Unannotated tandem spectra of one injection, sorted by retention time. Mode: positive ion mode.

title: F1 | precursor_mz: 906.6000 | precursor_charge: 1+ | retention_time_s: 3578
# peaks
183.9719, 100
184.9689, 5
283.1072, 2
429.0774, 2
592.5154, 11
604.5480, 2
605.6615, 5
606.6729, 3
607.5714, 2
646.5718, 8
650.4166, 2
723.6937, 5
765.9053, 8
770.6877, 12
821.6649, 2
824.8303, 5
847.6794, 6
888.6552, 8
889.6650, 5

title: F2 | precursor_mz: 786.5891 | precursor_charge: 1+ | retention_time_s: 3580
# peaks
184.0572, 100
364.2641, 8
367.3129, 3
392.3031, 58
395.3407, 19
420.3368, 14
423.3883, 3
448.3868, 10
474.3911, 14
522.3884, 3
601.6381, 2
645.6420, 3
768.6600, 14

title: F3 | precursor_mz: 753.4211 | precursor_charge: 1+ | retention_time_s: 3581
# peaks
339.9758, 18
361.3375, 42
362.2542, 11
364.2568, 7
365.2385, 5
379.3646, 100
389.3282, 3
390.4027, 4
392.2734, 35
393.3090, 33
612.6318, 11
694.5474, 3
697.5730, 4
709.6298, 5
710.6274, 6
734.7991, 2
735.8419, 26
736.4675, 29

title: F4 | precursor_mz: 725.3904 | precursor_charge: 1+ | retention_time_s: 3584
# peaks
333.3308, 19
339.9824, 16
351.3099, 90
361.2490, 27
362.2485, 24
364.2276, 100
365.2337, 81
542.5426, 2
584.6657, 3
600.6342, 2
601.5392, 6
627.6658, 7
666.4897, 70
669.5638, 4
681.5075, 4
682.5026, 8
706.9664, 10
707.7986, 49
708.4483, 34

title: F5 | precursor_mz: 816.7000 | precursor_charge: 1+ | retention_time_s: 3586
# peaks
184.0218, 100
184.9751, 13
631.6191, 9
654.6958, 5
675.6755, 38
757.6053, 3
797.7465, 6
798.7429, 18

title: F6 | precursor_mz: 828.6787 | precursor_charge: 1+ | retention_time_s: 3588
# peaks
184.0006, 100
452.4540, 3
629.5565, 12
643.6089, 4
666.6802, 4
687.6407, 67
769.5263, 4
810.8345, 11
811.5563, 5

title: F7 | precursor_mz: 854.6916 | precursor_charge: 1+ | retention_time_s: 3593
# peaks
184.0059, 100
184.9767, 4
655.6549, 5
669.6136, 2
692.7310, 6
713.6977, 53
794.6475, 6
795.6232, 8
796.6279, 8
836.5524, 3
837.5989, 4

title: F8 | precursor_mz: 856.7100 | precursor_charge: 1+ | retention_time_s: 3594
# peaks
184.0224, 73
185.0125, 10
282.9750, 2
575.6176, 3
597.5456, 3
673.6797, 2
676.7103, 17
694.7638, 12
715.6695, 38
769.4799, 10
770.5231, 5
791.6993, 5
796.6566, 13
797.6349, 27
798.6606, 6
813.6825, 2
821.6553, 3
838.7339, 100
839.6528, 5

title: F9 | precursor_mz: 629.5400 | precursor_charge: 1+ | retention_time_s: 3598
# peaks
159.1183, 2
163.0828, 2
175.0767, 3
187.0966, 2
189.0890, 2
201.1886, 2
203.2096, 3
264.2352, 7
267.2154, 4
270.1747, 2
271.2066, 11
289.2189, 6
292.3172, 3
327.2813, 3
339.2788, 3
341.2940, 100
342.3027, 41
343.2845, 21
345.2816, 26
555.5825, 3
573.6100, 2
611.6292, 5
612.5804, 4

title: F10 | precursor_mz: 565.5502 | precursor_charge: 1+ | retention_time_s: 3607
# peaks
113.0550, 8
123.0584, 4
125.1294, 3
127.0986, 12
137.0630, 4
141.0562, 17
155.1321, 20
165.1085, 3
169.1233, 26
179.1941, 3
183.1336, 24
197.1449, 17
211.1258, 10
221.2351, 3
239.2001, 15
253.2278, 45
257.2276, 6
281.3071, 9
291.2673, 36
297.2377, 36
309.2586, 100
313.1652, 2
341.3842, 5
547.4973, 6
548.4348, 3

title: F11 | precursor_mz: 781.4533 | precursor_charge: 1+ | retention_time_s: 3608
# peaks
184.0240, 2
339.9735, 14
389.3975, 40
407.3961, 100
420.3345, 2
656.6412, 8
657.6443, 7
721.4888, 4
722.5414, 2
764.3132, 31

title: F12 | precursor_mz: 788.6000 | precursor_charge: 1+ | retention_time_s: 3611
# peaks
184.0218, 100
184.9944, 7
392.2844, 5
393.2888, 7
394.3318, 4
396.3633, 2
448.4215, 2
449.4413, 3
450.3559, 3
603.5609, 46
647.6581, 57
648.3369, 2
770.7021, 4

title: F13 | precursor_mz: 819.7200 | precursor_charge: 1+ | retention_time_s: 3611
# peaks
184.0035, 100
184.9832, 27
186.0091, 10
463.2053, 4
634.6385, 8
760.6448, 3
800.7214, 4
801.7552, 14
802.5320, 3

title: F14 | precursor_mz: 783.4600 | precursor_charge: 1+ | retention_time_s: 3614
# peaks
184.0810, 22
185.0667, 4
339.9597, 9
341.1021, 6
341.9465, 12
389.4760, 32
390.4687, 20
391.4666, 23
407.4075, 100
408.4011, 53
409.3851, 91
538.5747, 2
578.5583, 2
599.7012, 12
600.6245, 14
603.6823, 3
629.6882, 6
642.6799, 3
658.7150, 4
659.6943, 2
723.5145, 65
724.4949, 89
740.6864, 2
766.2975, 61

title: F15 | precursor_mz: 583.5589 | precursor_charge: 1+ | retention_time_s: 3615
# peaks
102.0904, 3
298.3079, 100
299.3112, 84
311.2918, 85
312.2951, 91
316.3170, 7
317.3204, 4

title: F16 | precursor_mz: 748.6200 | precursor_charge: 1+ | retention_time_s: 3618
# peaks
184.0245, 100
184.9562, 9
185.9943, 3
364.2531, 45
385.2727, 18
390.2463, 3
563.5475, 3
607.6006, 14
730.5576, 9

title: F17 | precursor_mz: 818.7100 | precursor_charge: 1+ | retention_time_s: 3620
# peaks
184.0227, 100
184.9974, 13
633.6116, 6
799.8314, 3
800.7513, 11

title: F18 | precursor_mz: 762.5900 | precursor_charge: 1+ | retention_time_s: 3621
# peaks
184.0229, 100
185.0074, 25
186.0052, 9
577.5461, 24
621.6105, 4

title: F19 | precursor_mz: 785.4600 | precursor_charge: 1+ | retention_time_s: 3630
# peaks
184.0149, 100
185.0305, 11
342.0345, 7
342.9761, 2
389.4107, 3
390.4292, 12
391.3828, 17
392.3270, 8
393.3934, 5
407.4890, 11
408.4310, 20
409.4247, 39
410.3972, 7
411.4789, 6
446.4130, 3
447.4363, 5
475.2841, 4
600.6228, 3
601.6284, 5
631.5676, 3
644.7001, 3
724.5154, 7
725.5289, 46
726.5355, 16
767.0954, 7
767.8484, 11
768.5724, 21

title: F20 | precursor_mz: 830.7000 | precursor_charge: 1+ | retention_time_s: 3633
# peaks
184.0291, 87
184.9760, 6
645.6346, 3
668.6721, 19
689.6922, 100
771.4838, 5
812.7484, 8
830.6918, 5

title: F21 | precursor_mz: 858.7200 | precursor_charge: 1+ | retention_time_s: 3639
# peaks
184.0357, 100
185.0378, 19
185.9855, 5
282.9698, 12
474.4550, 5
577.6321, 5
599.5963, 5
673.6312, 7
674.6139, 3
696.7531, 9
717.7361, 12
771.5624, 4
799.6252, 2
815.6387, 3
840.7171, 3

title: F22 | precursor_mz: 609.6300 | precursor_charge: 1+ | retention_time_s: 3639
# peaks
97.1005, 5
111.1160, 3
268.2979, 100
269.3011, 71
286.3081, 14
287.3117, 9
340.3546, 29
341.3579, 29
590.6189, 5
591.6219, 59

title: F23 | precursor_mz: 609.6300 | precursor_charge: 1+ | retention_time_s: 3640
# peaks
268.2650, 20
269.2719, 16
286.2867, 4
287.2723, 4
340.3400, 3
341.3343, 3
355.0376, 4
590.7963, 2
591.6727, 100
592.6999, 4

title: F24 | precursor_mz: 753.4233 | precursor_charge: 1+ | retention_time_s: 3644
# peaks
339.9701, 17
361.3230, 41
362.2150, 11
364.2190, 9
365.2413, 5
379.3616, 100
389.3485, 3
390.3740, 4
392.2850, 37
393.2789, 34
611.7698, 2
612.6429, 10
628.6903, 2
694.5733, 3
696.4685, 3
697.5971, 2
709.5502, 5
710.6722, 4
734.7579, 6
735.6059, 20
736.4072, 44

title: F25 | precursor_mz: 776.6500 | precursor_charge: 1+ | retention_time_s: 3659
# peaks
184.0078, 100
184.9878, 5
385.2693, 13
387.2614, 4
390.2649, 12
392.2840, 38
577.5637, 4
591.5809, 25
635.6313, 7
652.6955, 3
758.5701, 8

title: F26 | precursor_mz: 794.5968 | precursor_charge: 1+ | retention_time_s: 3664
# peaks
183.9789, 100
184.7980, 4
264.2274, 8
521.5023, 4
523.5122, 10
526.4195, 2
549.5792, 3
609.6635, 2
611.5937, 2
614.6312, 20
616.6797, 3
632.7456, 6
647.6733, 2
648.7225, 3
653.5687, 53
669.7198, 2
670.7076, 4
735.6039, 23
738.7020, 2
776.3851, 3
777.4777, 3

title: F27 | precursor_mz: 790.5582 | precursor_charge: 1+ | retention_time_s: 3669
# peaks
184.0183, 15
185.0023, 2
605.5578, 100
606.3179, 3
649.5174, 10

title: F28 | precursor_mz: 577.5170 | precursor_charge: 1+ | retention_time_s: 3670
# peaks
121.0553, 6
123.0825, 7
125.1133, 2
135.0354, 9
137.0874, 6
149.0704, 6
151.1869, 7
163.1132, 5
165.1512, 7
177.1074, 3
191.1385, 3
219.2006, 3
221.2471, 6
237.1506, 11
239.1722, 55
247.2027, 22
265.2204, 100
267.2320, 4
293.3111, 2
297.3665, 3
303.3260, 3
313.2492, 6
321.2634, 31
341.3328, 5
503.5262, 21
521.4979, 4
559.5843, 8
568.9866, 7

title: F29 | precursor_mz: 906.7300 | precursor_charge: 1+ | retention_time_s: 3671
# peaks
183.9885, 100
185.0509, 5
283.1819, 4
286.9913, 2
429.1024, 4
577.4299, 2
579.5661, 4
592.5721, 3
594.5339, 4
605.0093, 3
605.6911, 9
606.6115, 5
607.6705, 10
620.5408, 3
633.6634, 5
645.6744, 2
646.4979, 11
650.4153, 2
723.7391, 3
765.8569, 7
770.7281, 6
821.6541, 3
847.8474, 9
888.6758, 9
889.8351, 7

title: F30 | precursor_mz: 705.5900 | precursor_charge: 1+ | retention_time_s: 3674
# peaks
184.0256, 100
184.9686, 7
564.6196, 2
579.3956, 18
687.6053, 12

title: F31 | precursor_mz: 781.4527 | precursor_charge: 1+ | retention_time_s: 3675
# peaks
183.9705, 5
339.9889, 13
389.3746, 40
392.2477, 4
393.3407, 3
407.3821, 100
420.3425, 2
640.6545, 5
656.6777, 7
657.6562, 4
721.5131, 9
722.5416, 7
762.7412, 2
763.8164, 8
764.4498, 24

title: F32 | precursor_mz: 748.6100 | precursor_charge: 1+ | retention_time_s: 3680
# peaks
184.0188, 100
185.0054, 11
186.0133, 4
364.2372, 60
385.2500, 23
390.2518, 3
563.6609, 6
606.7222, 2
607.5820, 14
705.6194, 3
730.5646, 13

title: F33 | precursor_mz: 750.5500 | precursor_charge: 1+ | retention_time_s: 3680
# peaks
91.0536, 2
93.0693, 3
95.0849, 3
107.0846, 2
119.0847, 3
121.1002, 3
131.0847, 3
133.1004, 3
184.0718, 100
185.0755, 24
186.0763, 13
266.2823, 5
292.2979, 2
361.2703, 6
364.2576, 7
387.2855, 29
390.2709, 2

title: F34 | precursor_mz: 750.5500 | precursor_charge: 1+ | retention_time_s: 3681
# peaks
184.0139, 13
185.0238, 4
266.2474, 4
359.3152, 5
361.2531, 16
364.2451, 100
365.2296, 5
366.2981, 3
386.2422, 2
387.2660, 44
390.2629, 64
392.2610, 21
609.5339, 17
626.5939, 5
707.5692, 3
732.5484, 29
733.3929, 3

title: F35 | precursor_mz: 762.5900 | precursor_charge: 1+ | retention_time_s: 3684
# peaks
184.0190, 100
185.0125, 27
186.0242, 10
378.2375, 3
577.5398, 31
621.6219, 13
744.6021, 2

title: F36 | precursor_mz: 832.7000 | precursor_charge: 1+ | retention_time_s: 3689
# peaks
184.0000, 100
184.9969, 21
185.9999, 4
355.0207, 3
689.7672, 4
690.7056, 7
691.6753, 56
692.4462, 2
706.5341, 3
773.6039, 4
814.7250, 3

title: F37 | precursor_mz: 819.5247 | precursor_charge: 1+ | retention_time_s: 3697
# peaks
184.0162, 78
185.0145, 12
186.0745, 3
321.9590, 14
445.4506, 52
463.4366, 100
464.0446, 4
634.6315, 10
673.6700, 6
678.7538, 4
695.6877, 7
759.5724, 6
760.5880, 3
800.7646, 9
801.9149, 10
802.5363, 13

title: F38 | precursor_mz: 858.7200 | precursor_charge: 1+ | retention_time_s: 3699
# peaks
184.0043, 100
184.9809, 20
186.0756, 5
282.9528, 20
474.4155, 3
577.5596, 6
593.5774, 3
599.5132, 8
651.6752, 3
673.5636, 8
674.6857, 3
696.7068, 82
717.7584, 5
771.5568, 6
772.5880, 2
799.6221, 3
840.8317, 3
841.7428, 2

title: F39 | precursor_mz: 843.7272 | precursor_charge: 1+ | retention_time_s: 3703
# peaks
184.0164, 64
185.0058, 2
459.3049, 5
505.2101, 8
680.7563, 16
681.7238, 100
682.4036, 3
719.6949, 3
784.6874, 2
785.6935, 2
825.7446, 22
843.7217, 3

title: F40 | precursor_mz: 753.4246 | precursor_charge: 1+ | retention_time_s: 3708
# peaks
339.9861, 18
361.3156, 42
362.2446, 11
364.2689, 9
365.2451, 7
379.3401, 100
389.3525, 4
390.3766, 6
392.2990, 43
393.2651, 36
612.5618, 12
629.7094, 2
694.5541, 3
697.5916, 11
709.6339, 4
710.6024, 4
734.5407, 5
735.7939, 31
736.4598, 30

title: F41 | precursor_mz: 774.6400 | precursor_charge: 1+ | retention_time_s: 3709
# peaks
184.0118, 100
184.9336, 4
385.2665, 4
390.2503, 15
589.6506, 3
633.5885, 14
731.5048, 8
756.5529, 4
774.6332, 5

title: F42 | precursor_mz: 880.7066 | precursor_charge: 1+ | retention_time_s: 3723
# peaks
184.0348, 100
286.9586, 3
578.6138, 3
579.6612, 9
581.6373, 2
594.5906, 5
607.6140, 6
621.5394, 4
697.6559, 3
739.6984, 6
793.6179, 3
820.6830, 3
821.6844, 18
862.8342, 3
863.7269, 3

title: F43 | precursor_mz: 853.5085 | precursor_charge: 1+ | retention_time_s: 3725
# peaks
184.0118, 5
479.4997, 91
480.1758, 3
579.5668, 3
711.7182, 2
712.7422, 5
793.6578, 48
794.6613, 28
809.6499, 2
836.4648, 100

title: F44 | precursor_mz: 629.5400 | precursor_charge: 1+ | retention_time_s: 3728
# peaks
159.1063, 2
163.1165, 4
173.1522, 2
175.1645, 3
177.0764, 2
189.1662, 2
201.1535, 2
203.1377, 3
205.1820, 2
264.2247, 4
265.3001, 2
267.2693, 5
269.1947, 2
271.1768, 10
278.2302, 3
289.2258, 7
292.3037, 4
327.2361, 3
339.2996, 3
341.2830, 100
342.2838, 40
343.2869, 24
345.2344, 27
346.2823, 2
555.5234, 3
573.4628, 2
611.5887, 3
612.5764, 3

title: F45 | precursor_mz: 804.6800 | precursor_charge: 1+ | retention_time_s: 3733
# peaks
184.0307, 100
185.0303, 4
420.3372, 4
533.5238, 4
547.4827, 2
605.6155, 41
619.5967, 7
663.6938, 10
745.5266, 8
786.6926, 4

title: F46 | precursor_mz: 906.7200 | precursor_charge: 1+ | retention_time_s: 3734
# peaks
183.9975, 100
184.9949, 5
283.0568, 3
287.0429, 7
577.6715, 6
579.3325, 3
594.6042, 10
604.6018, 2
605.6423, 19
606.4744, 4
607.5499, 7
623.4351, 3
633.5148, 3
635.5575, 3
646.4707, 10
647.5879, 4
723.6650, 3
770.6212, 8
775.7325, 3
821.5334, 5
824.7376, 2
847.7392, 3
860.9429, 3
871.9781, 2
888.6852, 4
889.5445, 6

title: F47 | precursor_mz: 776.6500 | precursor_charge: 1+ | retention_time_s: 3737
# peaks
183.9942, 100
184.9078, 7
186.0602, 2
385.2955, 25
387.2721, 8
390.2692, 20
391.2844, 2
392.2761, 65
577.6306, 7
591.5476, 41
592.2721, 2
635.5649, 13
652.6927, 4
733.5772, 5
758.5656, 17
759.5677, 3

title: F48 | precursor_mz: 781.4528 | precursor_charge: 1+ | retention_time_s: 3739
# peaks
184.0924, 5
339.9854, 15
389.4294, 43
390.3155, 4
392.2802, 9
393.3745, 9
407.4062, 100
420.3843, 5
421.3225, 6
510.5688, 2
597.5052, 2
598.6234, 5
626.7061, 3
627.5707, 7
640.7149, 10
656.7480, 9
657.6675, 9
721.6024, 14
722.5286, 21
737.7509, 3
738.7311, 2
746.7115, 3
762.9502, 2
763.7678, 10
764.5903, 27

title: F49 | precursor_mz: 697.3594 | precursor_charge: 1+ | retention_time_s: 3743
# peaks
305.3728, 18
311.3033, 13
323.2777, 100
339.9131, 23
551.6270, 2
573.5229, 14
599.5441, 15
637.2737, 3
638.6563, 3
641.6575, 5
661.7926, 2
678.7476, 43
679.7114, 76
680.3359, 83

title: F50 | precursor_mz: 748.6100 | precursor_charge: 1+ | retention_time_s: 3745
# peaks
183.9966, 100
184.9538, 11
186.0597, 4
266.3153, 3
364.2434, 77
385.2690, 32
390.3206, 6
563.6561, 6
605.6645, 2
607.5659, 17
705.5533, 3
730.5100, 17
731.5095, 2

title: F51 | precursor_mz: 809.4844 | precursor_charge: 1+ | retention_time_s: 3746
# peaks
184.0632, 7
339.9745, 12
417.4399, 47
435.4473, 100
749.5544, 12
750.5823, 6
792.4239, 22

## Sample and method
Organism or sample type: Homo sapiens
Mass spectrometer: LTQ Orbitrap Velos
Preparation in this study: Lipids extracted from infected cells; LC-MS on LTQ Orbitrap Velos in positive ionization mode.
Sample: strain: 2B4; treatment: icSARS-CoV delta ORF6 mutant infection; dose: MOI 5; method: lipidomics, positive ionization, LTQ Orbitrap Velos; time: 72 h post-infection; material: cells
Project: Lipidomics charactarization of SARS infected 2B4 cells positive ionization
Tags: proteomics
Repository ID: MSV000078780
